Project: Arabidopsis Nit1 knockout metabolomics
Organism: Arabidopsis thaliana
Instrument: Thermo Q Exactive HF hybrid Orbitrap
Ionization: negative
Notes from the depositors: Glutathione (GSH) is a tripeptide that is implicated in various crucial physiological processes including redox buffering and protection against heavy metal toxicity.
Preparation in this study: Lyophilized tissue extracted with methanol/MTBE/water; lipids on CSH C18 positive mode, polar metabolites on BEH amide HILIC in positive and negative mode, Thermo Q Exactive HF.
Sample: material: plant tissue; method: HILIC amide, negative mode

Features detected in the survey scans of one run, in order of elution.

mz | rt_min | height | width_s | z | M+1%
115.0026 | 3.79 | 5.1e5 | 15 | 1 | 4
152.0343 | 3.79 | 4.5e5 | 19 | - | -
377.1092 | 3.79 | 2.7e5 | 20 | 1 | 20
85.0282 | 3.79 | 2.7e5 | 31 | - | -
464.1776 | 3.79 | 2.2e5 | 18 | - | -
432.1959 | 3.79 | 2.1e5 | 10 | - | -
516.1515 | 3.79 | 2.1e5 | 6 | 1 | 30
71.0125 | 3.80 | 4.2e5 | 13 | - | -
174.0117 | 3.80 | 4.0e5 | 17 | - | -
114.0185 | 3.80 | 3.9e5 | 4 | 1 | 5
104.0341 | 3.80 | 2.5e5 | 24 | - | -
209.0662 | 3.81 | 3.7e5 | 29 | - | -
128.0091 | 3.81 | 1.8e6 | 5 | - | -
144.9224 | 3.81 | 5.6e5 | 49 | - | -
301.0316 | 3.81 | 2.8e5 | 26 | 1 | 17
431.1925 | 3.83 | 9.5e5 | 10 | - | -
132.8667 | 3.83 | 9.0e5 | 6 | - | -
111.0076 | 3.83 | 4.7e5 | 8 | 1 | 7
344.0989 | 3.83 | 4.3e5 | 7 | 1 | 20
101.0232 | 3.84 | 4.1e5 | 4 | - | -
115.9196 | 3.84 | 3.9e5 | 30 | - | -
99.0075 | 3.87 | 1.1e6 | 4 | - | -
90.0265 | 3.87 | 1.8e5 | 20 | - | -
309.1194 | 3.88 | 3.4e5 | 9 | - | -
395.1925 | 3.88 | 2.8e5 | 23 | - | -
195.0505 | 3.88 | 2.0e5 | 14 | - | -
421.1638 | 3.88 | 2.7e5 | 10 | - | -
468.1303 | 3.89 | 1.4e6 | 13 | 1 | 27
73.0282 | 3.89 | 1.4e6 | 2 | - | -
498.1412 | 3.89 | 6.1e5 | 11 | 1 | 28
119.0224 | 3.89 | 5.4e5 | 2 | - | -
71.0125 | 3.89 | 3.9e5 | 17 | - | -
149.0446 | 3.89 | 3.6e5 | 19 | - | -
100.9324 | 3.90 | 1.8e6 | 4 | - | -
122.0236 | 3.90 | 9.1e5 | 5 | 1 | 7
91.0024 | 3.92 | 1.9e6 | 3 | - | -
100.0028 | 3.92 | 2.3e6 | 2 | - | -
91.0024 | 3.94 | 1.8e6 | 3 | - | -
87.0075 | 3.94 | 9.2e5 | 5 | - | -
119.0224 | 3.95 | 1.5e6 | 6 | - | -
277.8609 | 3.95 | 6.0e5 | 9 | - | -
311.1689 | 3.95 | 2.2e5 | 14 | - | -
321.0577 | 3.95 | 2.4e5 | 14 | - | -
91.0024 | 3.97 | 1.8e6 | 6 | - | -
117.3665 | 3.97 | 2.6e5 | 5 | - | -
116.6707 | 3.97 | 2.5e5 | 5 | 3 | 22
281.8551 | 3.97 | 1.9e5 | 10 | - | -
318.0468 | 3.97 | 1.8e5 | 5 | - | -
273.0020 | 3.98 | 1.1e6 | 6 | - | -
309.0466 | 3.98 | 9.6e5 | 8 | - | -
201.9964 | 3.98 | 6.1e5 | 9 | - | -
217.9705 | 3.98 | 6.0e5 | 10 | - | -
240.0360 | 3.98 | 3.7e5 | 6 | - | -
235.9184 | 3.98 | 3.4e5 | 8 | - | -
131.0338 | 3.98 | 1.8e5 | 14 | - | -
89.0232 | 3.98 | 2.6e6 | 3 | - | -
216.9441 | 3.98 | 7.2e5 | 7 | - | -
257.0280 | 3.98 | 6.7e5 | 7 | 1 | 9
231.9315 | 3.98 | 6.0e5 | 48 | - | -
279.8580 | 3.98 | 5.8e5 | 10 | - | -
101.0232 | 3.98 | 4.7e5 | 11 | - | -
213.0168 | 3.98 | 3.8e5 | 7 | - | -
325.1845 | 3.98 | 2.3e5 | 17 | 1 | 18
241.8841 | 3.98 | 1.9e5 | 9 | - | -
113.0233 | 3.98 | 1.8e5 | 35 | - | -
187.9412 | 3.98 | 1.8e5 | 46 | - | -
119.9458 | 3.99 | 2.9e5 | 21 | - | -
233.9343 | 3.99 | 2.0e5 | 7 | - | -
167.0454 | 4.00 | 2.3e5 | 8 | - | -
243.0639 | 4.01 | 2.9e5 | 9 | - | -
116.9962 | 4.01 | 6.8e5 | 4 | - | -
162.9390 | 4.02 | 1.1e6 | 9 | - | -
189.8574 | 4.02 | 8.0e5 | 47 | - | -
189.0762 | 4.02 | 3.1e5 | 6 | - | -
187.8603 | 4.03 | 1.3e6 | 47 | - | -
235.9970 | 4.03 | 1.8e5 | 37 | - | -
255.8222 | 4.04 | 3.5e5 | 44 | - | -
181.0711 | 4.05 | 3.4e5 | 5 | - | -
257.8192 | 4.05 | 3.2e5 | 44 | - | -
237.0437 | 4.06 | 2.3e5 | 8 | - | -
364.0889 | 4.07 | 7.2e5 | 17 | - | -
91.0024 | 4.08 | 1.7e6 | 6 | - | -
100.9324 | 4.08 | 1.4e6 | 15 | - | -
322.0934 | 4.10 | 4.7e5 | 7 | 1 | 17
387.1301 | 4.11 | 6.1e5 | 9 | 1 | 20
162.8382 | 4.11 | 4.9e5 | 31 | - | -
388.0525 | 4.11 | 4.0e5 | 8 | 1 | 18
177.0397 | 4.12 | 8.6e5 | 8 | 1 | 7
111.0076 | 4.12 | 5.3e5 | 13 | - | -
186.1129 | 4.12 | 4.7e5 | 13 | 1 | 10
337.0699 | 4.12 | 3.9e5 | 16 | 1 | 16
116.9274 | 4.12 | 2.8e5 | 2 | - | -
119.9459 | 4.12 | 2.3e5 | 6 | - | -
301.0931 | 4.13 | 2.1e5 | 7 | - | -
147.0653 | 4.14 | 1.8e6 | 29 | - | -
350.0368 | 4.14 | 1.4e6 | 9 | - | -
387.1665 | 4.14 | 3.9e5 | 9 | 1 | 20
195.0328 | 4.14 | 3.3e5 | 12 | - | -
100.0028 | 4.15 | 2.0e6 | 3 | - | -
190.9279 | 4.15 | 2.6e5 | 13 | - | -
160.8411 | 4.17 | 5.7e5 | 31 | - | -
353.8586 | 4.17 | 3.1e5 | 6 | - | -
351.8615 | 4.17 | 3.0e5 | 7 | - | -
315.8847 | 4.17 | 2.7e5 | 6 | - | -
581.1889 | 4.17 | 1.9e5 | 7 | - | -
253.0389 | 4.18 | 6.8e5 | 5 | 1 | 11
345.1193 | 4.18 | 5.8e5 | 5 | 1 | 17
128.9584 | 4.18 | 3.2e5 | 22 | - | -
135.9199 | 4.18 | 2.2e5 | 26 | - | -
140.9852 | 4.19 | 2.1e5 | 6 | - | -
276.0361 | 4.19 | 2.0e5 | 11 | - | -
85.0283 | 4.19 | 2.4e6 | 2 | - | -
83.0126 | 4.19 | 1.2e6 | 2 | - | -
89.0232 | 4.20 | 1.6e6 | 18 | - | -
213.0781 | 4.20 | 3.9e5 | 3 | - | -
87.0075 | 4.21 | 1.1e6 | 4 | - | -
100.0109 | 4.21 | 8.5e5 | 3 | - | -
103.0024 | 4.23 | 2.4e6 | 1 | - | -
189.0762 | 4.23 | 6.7e5 | 4 | - | -
323.0178 | 4.23 | 5.9e5 | 9 | - | -
172.9685 | 4.23 | 5.8e5 | 3 | - | -
151.0027 | 4.23 | 5.5e5 | 6 | - | -
136.8620 | 4.23 | 5.1e5 | 8 | - | -
248.0234 | 4.23 | 3.2e5 | 5 | - | -
353.1094 | 4.23 | 2.3e5 | 6 | - | -
263.0409 | 4.23 | 2.3e5 | 5 | - | -
99.0035 | 4.23 | 2.0e5 | 4 | - | -
228.9317 | 4.23 | 1.8e5 | 7 | - | -
292.0313 | 4.24 | 2.2e6 | 11 | - | -
115.0025 | 4.24 | 2.0e6 | 9 | - | -
243.0510 | 4.24 | 1.7e6 | 12 | 1 | 15
309.0465 | 4.24 | 1.2e6 | 11 | - | -
134.8640 | 4.24 | 1.1e6 | 32 | - | -
237.0082 | 4.24 | 6.4e5 | 8 | - | -
227.0193 | 4.24 | 6.2e5 | 7 | - | -
116.9274 | 4.24 | 5.9e5 | 8 | - | -
400.9451 | 4.24 | 5.4e5 | 7 | - | -
281.0516 | 4.24 | 5.3e5 | 11 | - | -
226.9306 | 4.24 | 4.7e5 | 4 | - | -
114.0185 | 4.24 | 4.6e5 | 12 | - | -
169.0134 | 4.24 | 3.8e5 | 5 | - | -
133.0131 | 4.24 | 3.6e5 | 3 | - | -
253.9379 | 4.24 | 2.8e5 | 4 | - | -
213.0167 | 4.24 | 2.4e5 | 3 | - | -
157.0134 | 4.24 | 2.4e5 | 5 | - | -
468.1306 | 4.24 | 2.3e5 | 3 | - | -
225.0403 | 4.24 | 2.2e5 | 2 | - | -
269.0306 | 4.24 | 2.2e5 | 13 | - | -
229.0573 | 4.24 | 2.1e5 | 5 | - | -
325.0148 | 4.24 | 2.0e5 | 1 | - | -
347.1439 | 4.25 | 2.3e5 | 2 | - | -
101.0232 | 4.25 | 2.6e6 | 7 | - | -
132.8668 | 4.26 | 1.6e6 | 9 | - | -
177.0397 | 4.26 | 1.1e6 | 6 | - | -
63.5045 | 4.26 | 4.7e5 | 8 | - | -
88.9867 | 4.26 | 4.5e5 | 3 | - | -
68.9968 | 4.26 | 3.5e5 | 4 | - | -
256.9706 | 4.26 | 3.4e5 | 5 | - | -
141.0183 | 4.26 | 2.6e5 | 3 | - | -
390.0365 | 4.26 | 2.6e5 | 3 | - | -
255.0128 | 4.26 | 2.6e5 | 7 | - | -
228.9287 | 4.26 | 2.3e5 | 3 | - | -
84.0159 | 4.26 | 2.3e5 | 6 | - | -
385.0520 | 4.26 | 2.0e5 | 7 | - | -
238.0091 | 4.26 | 1.9e5 | 4 | - | -
75.0074 | 4.26 | 1.8e5 | 5 | - | -
147.0289 | 4.27 | 2.4e6 | 8 | - | -
87.0074 | 4.27 | 1.9e6 | 4 | - | -
73.0282 | 4.27 | 1.5e6 | 9 | - | -
223.0457 | 4.27 | 1.4e6 | 7 | - | -
100.9324 | 4.27 | 1.2e6 | 13 | - | -
63.5035 | 4.27 | 7.3e5 | 9 | - | -
159.0290 | 4.27 | 7.3e5 | 7 | - | -
127.0026 | 4.27 | 7.0e5 | 7 | - | -
306.0468 | 4.27 | 6.0e5 | 12 | - | -
182.9694 | 4.27 | 5.8e5 | 8 | - | -
373.0222 | 4.27 | 4.1e5 | 3 | - | -
166.9953 | 4.27 | 3.9e5 | 3 | - | -
409.0991 | 4.27 | 3.8e5 | 3 | - | -
174.0154 | 4.27 | 3.5e5 | 2 | - | -
86.7578 | 4.27 | 3.1e5 | 8 | - | -
320.0625 | 4.27 | 2.9e5 | 4 | - | -
94.0285 | 4.27 | 2.8e5 | 3 | - | -
293.0346 | 4.27 | 2.7e5 | 8 | - | -
353.0518 | 4.27 | 2.7e5 | 6 | - | -
60.9918 | 4.27 | 2.7e5 | 3 | - | -
135.0289 | 4.27 | 2.5e5 | 5 | - | -
63.9913 | 4.27 | 2.5e5 | 4 | - | -
170.9928 | 4.27 | 2.2e5 | 6 | - | -
91.2589 | 4.27 | 2.1e5 | 6 | - | -
183.9992 | 4.27 | 5.2e5 | 3 | - | -
325.0778 | 4.27 | 3.9e5 | 5 | - | -
299.1136 | 4.27 | 2.9e5 | 3 | - | -
124.9869 | 4.28 | 1.6e6 | 8 | - | -
80.9154 | 4.28 | 1.5e6 | 1 | - | -
287.0046 | 4.28 | 1.1e6 | 7 | 1 | 10
275.0412 | 4.28 | 1.1e6 | 7 | - | -
113.9902 | 4.28 | 9.4e5 | 9 | 1 | 13
391.0329 | 4.28 | 8.6e5 | 5 | - | -
112.9846 | 4.28 | 5.8e5 | 17 | - | -
